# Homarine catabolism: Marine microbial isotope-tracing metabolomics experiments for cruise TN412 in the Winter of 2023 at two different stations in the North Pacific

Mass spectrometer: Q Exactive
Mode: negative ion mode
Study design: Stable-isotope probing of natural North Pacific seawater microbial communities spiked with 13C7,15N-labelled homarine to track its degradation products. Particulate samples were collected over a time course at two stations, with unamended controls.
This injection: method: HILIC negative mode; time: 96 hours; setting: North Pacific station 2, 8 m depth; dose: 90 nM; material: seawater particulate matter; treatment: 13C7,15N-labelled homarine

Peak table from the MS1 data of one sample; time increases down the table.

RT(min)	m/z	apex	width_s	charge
9.09	191.093	1.2e5	5	-
9.09	104.024	1.2e5	5	-
9.09	201.078	1.1e5	12	-
9.09	94.040	1.1e5	4	-
9.09	199.073	8.8e4	6	-
9.09	174.067	7.4e4	5	-
9.09	148.062	7.3e4	13	-
9.09	94.004	6.7e4	7	-
9.09	138.030	6.4e4	9	-
9.09	211.073	6.3e4	12	-
9.09	117.020	6.1e4	13	-
9.09	151.050	5.4e4	12	-
9.09	251.105	5.4e4	7	-
9.11	140.918	3.1e5	4	-
9.11	212.017	5.8e4	25	-
9.17	163.896	1.1e5	7	-
9.17	165.894	9.6e4	7	-
9.20	284.268	4.3e4	8	-
9.23	116.071	2.2e5	16	-
9.25	306.678	3.2e5	32	-
9.25	252.884	2.1e5	20	-
9.25	118.910	8.4e4	26	-
9.25	124.027	4.3e4	27	-
9.25	162.078	4.2e4	5	-
9.26	80.964	4.4e5	104	-
9.26	110.035	3.5e5	5	-
9.26	111.055	2.6e5	16	-
9.26	254.882	2.5e5	20	-
9.26	124.051	2.3e5	5	-
9.26	93.033	1.8e5	66	-
9.26	69.008	1.6e5	5	-
9.26	284.733	1.1e5	17	-
9.26	110.043	6.7e4	6	-
9.26	84.044	6.0e4	7	-
9.28	492.545	5.7e4	13	-
9.29	218.896	1.1e5	5	-
9.29	490.547	6.2e4	4	-
9.29	138.022	5.2e4	17	-
9.31	266.734	2.5e5	8	-
9.31	300.685	1.1e5	29	-
9.31	120.908	6.7e4	24	-
9.32	260.741	2.2e5	8	-
9.34	157.051	4.3e5	8	-
9.34	159.067	3.5e5	10	-
9.34	172.062	2.1e5	8	-
9.34	80.902	8.8e4	13	-
9.34	338.822	8.1e4	9	-
9.34	80.953	8.1e4	12	-
9.34	200.057	5.8e4	6	-
9.35	61.001	3.7e5	10	-
9.35	303.681	1.2e5	30	-
9.35	158.844	9.9e4	17	-
9.35	388.640	9.3e4	10	-
9.37	258.908	2.0e5	8	-
9.37	61.115	1.9e5	22	-
9.37	160.842	1.7e5	17	-
9.37	308.676	1.4e5	32	-
9.37	286.731	1.1e5	19	-
9.37	174.078	8.4e4	10	-
9.37	230.952	7.0e4	19	-
9.37	226.932	5.3e4	7	-
9.37	212.131	4.5e4	7	-
9.38	61.001	4.6e5	25	-
9.38	176.983	1.7e5	11	-
9.38	301.683	8.6e4	30	-
9.40	134.035	4.8e5	6	-
9.40	90.009	3.4e5	9	-
9.40	296.688	1.7e5	9	-
9.40	256.910	1.6e5	11	-
9.40	294.689	1.4e5	7	-
9.40	184.062	1.2e5	8	-
9.40	179.057	9.3e4	7	-
9.40	298.686	7.0e4	18	-
9.40	203.093	5.7e4	11	-
9.41	118.040	3.9e5	18	-
9.41	171.067	3.8e5	15	-
9.41	178.843	3.7e5	20	-
9.41	286.189	1.0e5	14	-
9.41	156.001	9.1e4	5	-
9.41	164.082	6.8e4	13	-
9.41	191.093	6.6e4	5	-
9.41	332.993	6.5e4	9	-
9.43	162.840	1.1e5	16	-
9.43	61.027	8.6e4	24	-
9.43	218.896	7.7e4	10	-
9.43	136.990	5.7e4	7	-
9.44	180.841	3.8e5	21	-
9.44	66.009	3.4e5	9	-
9.44	124.051	2.4e5	6	-
9.44	84.044	9.6e4	8	-
9.44	84.008	8.6e4	44	-
9.44	100.039	8.2e4	27	-
9.44	94.913	8.0e4	6	-
9.44	80.902	6.4e4	11	-
9.44	157.012	6.3e4	6	-
9.44	222.765	5.8e4	10	-
9.44	360.817	5.6e4	14	-
9.44	194.982	4.5e4	9	-
9.46	61.004	8.4e4	24	-
9.46	232.950	5.9e4	22	-
